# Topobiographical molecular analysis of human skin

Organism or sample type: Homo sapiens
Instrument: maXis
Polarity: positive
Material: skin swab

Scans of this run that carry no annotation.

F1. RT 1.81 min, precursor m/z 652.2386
mz = np.array([337.104,338.103,339.112,347.270,509.116,353.126,428.235,478.174,613.219,649.406,171.036,227.052,365.135,508.686])
intensity = np.array([100,33,12,9,8,8,7,7,7,7,7,7,7,7])

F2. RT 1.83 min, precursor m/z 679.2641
mz = np.array([365.135,337.105,366.141,338.106,339.101,660.530,273.122,319.932,319.193,519.112,677.372,206.023,367.186,399.094])
intensity = np.array([100,94,22,21,10,8,7,6,6,6,6,6,5,5])

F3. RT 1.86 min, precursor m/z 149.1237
mz = np.array([105.034,106.037,108.939,131.059,138.028,109.066,126.039,126.973,91.052,132.005,113.967,147.079])
intensity = np.array([100,20,17,17,17,17,17,15,15,14,13,13])

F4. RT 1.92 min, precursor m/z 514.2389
mz = np.array([365.136,366.139,337.106,183.113,235.087,148.066,153.069,458.271,496.696,110.071,326.155,401.249,427.182,487.695])
intensity = np.array([100,31,11,10,10,9,8,7,7,7,7,7,7,7])

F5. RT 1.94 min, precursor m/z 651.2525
mz = np.array([337.105,338.104,505.149,339.108,225.049,299.162,356.666,122.037,187.070,192.033,261.025,95.967,283.026,337.198])
intensity = np.array([100,29,10,10,10,9,9,8,8,8,8,8,8,8])

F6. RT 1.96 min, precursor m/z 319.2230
mz = np.array([171.099,172.100,227.096,255.106,201.127,173.106,195.059,197.084,224.119,263.090,194.057,151.031,159.120,185.074])
intensity = np.array([100,25,16,9,8,7,6,6,6,6,6,6,6,6])

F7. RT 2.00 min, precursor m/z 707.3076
mz = np.array([365.136,366.141,367.135,291.087,211.057,337.224,289.072,364.262,471.091,170.059,198.118,240.059,285.053,342.179])
intensity = np.array([100,36,15,12,9,8,8,8,8,7,7,7,7,7])

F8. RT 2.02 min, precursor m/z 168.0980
mz = np.array([149.117,131.107,141.054,150.119,117.091,111.005,90.025,126.034,151.073,125.096,111.062,136.057,118.096,132.062])
intensity = np.array([100,25,23,20,17,12,9,9,9,8,8,8,7,7])

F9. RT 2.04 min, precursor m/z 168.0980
mz = np.array([149.116,131.104,117.092,150.119,125.060,151.037,98.037,95.049,152.045,125.986,132.110,123.045,151.124,121.053])
intensity = np.array([100,26,24,22,14,12,11,11,10,9,9,9,9,8])

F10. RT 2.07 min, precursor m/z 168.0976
mz = np.array([149.117,131.108,117.092,150.123,141.054,132.061,121.068,148.988,105.032,112.047,132.110,155.050,98.956,150.043])
intensity = np.array([100,27,23,18,17,11,9,9,9,8,8,8,8,8])

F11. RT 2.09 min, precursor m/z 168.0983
mz = np.array([149.116,131.107,117.091,141.050,139.075,111.008,129.022,150.123,153.027,112.047,129.998,109.066,125.065,131.976])
intensity = np.array([100,26,19,15,14,12,11,10,10,8,8,8,8,8])

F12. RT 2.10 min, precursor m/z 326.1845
mz = np.array([280.166,281.169,110.071,265.150,267.265,156.070,209.083,282.178,251.096,197.078,266.155,109.065,223.046,123.025])
intensity = np.array([100,29,18,16,11,10,8,7,6,6,6,5,5,5])

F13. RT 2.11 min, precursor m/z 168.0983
mz = np.array([149.117,131.106,151.077,117.089,112.045,139.072,150.118,121.052,159.082,162.040,132.059,123.044,128.944,158.116])
intensity = np.array([100,21,13,13,12,9,9,7,7,7,6,6,6,6])

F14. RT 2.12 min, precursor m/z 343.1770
mz = np.array([163.075,105.033,164.079,106.037,165.082,171.102,95.013,235.012,341.154,291.243,146.039,158.088,177.113,185.076])
intensity = np.array([100,60,52,12,8,8,8,8,8,8,7,7,7,7])

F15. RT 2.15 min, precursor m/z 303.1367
mz = np.array([137.060,94.042,122.037,211.068,186.065,146.049,107.051,172.025,201.008,87.112,138.061,215.047,143.039,156.060])
intensity = np.array([100,20,20,10,7,7,6,6,6,5,5,5,5,5])

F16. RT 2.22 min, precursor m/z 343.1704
mz = np.array([163.076,105.033,164.079,327.195,341.198,182.060,283.178,300.186,133.087,141.101,142.073,119.092,207.103,156.948])
intensity = np.array([100,45,18,17,8,7,7,7,6,6,6,6,5,5])

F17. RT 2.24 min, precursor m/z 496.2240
mz = np.array([185.079,153.053,281.101,209.083,317.120,133.049,227.091,125.063,154.064,251.091,299.114,257.104,228.100,186.083])
intensity = np.array([100,29,29,24,23,23,20,19,16,16,16,15,15,14])

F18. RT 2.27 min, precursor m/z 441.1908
mz = np.array([327.157,274.079,277.139,389.680,420.098,219.084,295.145,426.238,91.054,178.076,342.194,392.669,229.069,261.131])
intensity = np.array([100,97,93,90,90,86,86,86,83,83,83,83,79,79])

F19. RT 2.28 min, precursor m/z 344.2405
mz = np.array([163.076,105.033,327.199,133.084,164.079,106.037,177.115,187.100,147.048,215.103,293.167,98.133,127.038,166.092])
intensity = np.array([100,35,23,14,11,9,6,6,5,5,5,5,5,5])

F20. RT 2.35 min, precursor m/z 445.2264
mz = np.array([265.143,266.144,247.130,229.120,143.092,217.122,261.115,235.130,423.189,161.062,233.081,248.051,359.047,407.704])
intensity = np.array([100,20,16,10,7,7,7,7,6,6,6,6,6,6])

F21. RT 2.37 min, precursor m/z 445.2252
mz = np.array([265.144,247.133,266.145,217.127,193.087,175.073,283.163,126.099,145.051,321.096,147.082,148.074,177.093,189.093])
intensity = np.array([100,43,33,13,11,11,9,8,7,7,7,7,7,7])

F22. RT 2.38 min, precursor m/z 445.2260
mz = np.array([265.142,247.135,266.147,193.080,261.106,235.136,267.149,217.122,145.104,248.135,443.176,344.138,361.107,276.140])
intensity = np.array([100,23,15,8,7,6,5,5,5,5,4,4,4,4])

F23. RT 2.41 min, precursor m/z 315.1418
mz = np.array([149.060,105.034,150.064,120.086,178.078,273.072,283.109,147.036,218.049,161.027,185.068,207.103,231.129,280.066])
intensity = np.array([100,37,17,7,7,7,7,7,7,6,6,6,6,6])

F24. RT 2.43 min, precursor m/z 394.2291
mz = np.array([333.684,195.118,253.084,135.119,301.122,311.169,138.063,179.008,179.059,162.050,251.167,267.054,149.027,187.086])
intensity = np.array([100,80,67,61,61,61,57,57,57,52,52,52,50,50])

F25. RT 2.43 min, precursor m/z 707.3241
mz = np.array([365.135,366.140,367.143,688.361,281.049,604.065,632.071,290.097,377.163,625.953,352.133,531.103,256.018,318.227])
intensity = np.array([100,13,11,8,8,7,7,7,7,7,6,6,6,6])

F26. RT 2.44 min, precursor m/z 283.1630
mz = np.array([281.137,172.061,243.226,265.141,199.118,140.120,267.135,225.215,229.125,274.076,149.056,170.111,188.110,200.056])
intensity = np.array([100,62,39,35,25,24,24,23,23,23,22,22,22,22])

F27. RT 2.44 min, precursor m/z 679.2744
mz = np.array([365.135,337.105,366.141,338.109,160.991,367.135,353.156,351.139,513.175,293.180,179.000,274.991,187.035,131.052])
intensity = np.array([100,51,25,15,12,10,9,8,7,6,6,6,5,5])

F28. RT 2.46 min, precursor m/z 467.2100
mz = np.array([465.227,459.148,304.087,114.073,163.058,307.696,343.128,465.181,220.036,258.049,259.021,300.074,448.272,348.052])
intensity = np.array([100,79,76,74,74,74,74,74,71,71,71,71,71,68])

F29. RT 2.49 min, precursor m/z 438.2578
mz = np.array([280.166,430.463,434.979,436.198,191.092,429.688,277.059,350.088,435.474,207.092,405.208,225.132,315.675,394.862])
intensity = np.array([100,97,89,83,74,74,71,71,71,69,69,66,66,66])

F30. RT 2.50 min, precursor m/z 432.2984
mz = np.array([415.252,133.085,416.259,221.142,327.201,177.112,430.158,295.189,397.256,340.155,344.153,414.197,415.943,233.075])
intensity = np.array([100,29,28,23,17,11,11,10,10,8,8,8,7,7])
